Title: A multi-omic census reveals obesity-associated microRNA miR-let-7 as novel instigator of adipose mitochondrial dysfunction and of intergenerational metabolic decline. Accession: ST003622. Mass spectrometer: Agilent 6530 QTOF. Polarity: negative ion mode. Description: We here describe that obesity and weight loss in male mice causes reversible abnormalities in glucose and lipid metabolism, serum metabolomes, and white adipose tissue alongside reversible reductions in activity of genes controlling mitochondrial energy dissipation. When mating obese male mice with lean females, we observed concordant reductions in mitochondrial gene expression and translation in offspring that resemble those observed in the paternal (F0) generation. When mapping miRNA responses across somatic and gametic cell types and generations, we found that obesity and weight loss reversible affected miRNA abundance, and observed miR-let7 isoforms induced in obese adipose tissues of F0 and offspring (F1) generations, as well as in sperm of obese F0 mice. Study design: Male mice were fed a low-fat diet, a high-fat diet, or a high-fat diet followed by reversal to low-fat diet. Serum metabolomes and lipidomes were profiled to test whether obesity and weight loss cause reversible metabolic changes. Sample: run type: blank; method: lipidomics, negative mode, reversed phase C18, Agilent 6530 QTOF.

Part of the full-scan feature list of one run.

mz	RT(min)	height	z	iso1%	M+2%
157.087	2.46	9.8e2	-	-	-
195.083	2.46	1.4e3	-	-	-
448.177	2.46	1.1e3	-	-	-
403.123	2.47	1.0e3	-	-	-
155.002	2.48	1.6e3	-	-	-
269.249	2.49	1.6e3	-	-	-
223.143	2.49	1.4e3	-	-	-
441.254	2.49	1.3e3	-	-	-
301.007	2.49	1.3e3	-	-	-
475.218	2.49	1.0e3	-	-	-
300.010	2.50	1.4e3	-	-	-
240.978	2.50	1.1e3	-	-	-
321.003	2.50	9.7e2	-	-	-
415.309	2.50	1.8e3	-	-	-
277.186	2.54	1.5e3	-	-	-
441.000	2.54	9.4e2	-	-	-
417.224	2.55	1.4e3	-	-	-
180.976	2.55	1.1e3	-	-	-
118.972	2.55	9.2e2	-	-	-
291.010	2.55	1.6e3	-	-	-
401.141	2.55	1.3e3	-	-	-
388.032	2.55	1.0e3	-	-	-
226.982	2.56	1.3e3	-	-	-
376.101	2.57	1.6e3	-	-	-
197.054	2.57	1.1e3	-	-	-
403.122	2.57	1.0e3	-	-	-
195.994	2.57	9.7e2	-	-	-
292.032	2.58	1.2e3	-	-	-
340.126	2.59	1.3e3	-	-	-
444.333	2.59	1.2e3	-	-	-
541.323	2.59	1.2e3	-	-	-
303.001	2.59	9.5e2	-	-	-
171.102	2.60	1.6e3	-	-	-
155.004	2.62	1.6e3	-	-	-
475.212	2.62	1.5e3	-	-	-
221.013	2.62	1.2e3	-	-	-
155.031	2.63	1.0e3	-	-	-
425.260	2.63	9.1e2	-	-	-
300.012	2.64	1.3e3	-	-	-
588.335	2.64	9.9e2	-	-	-
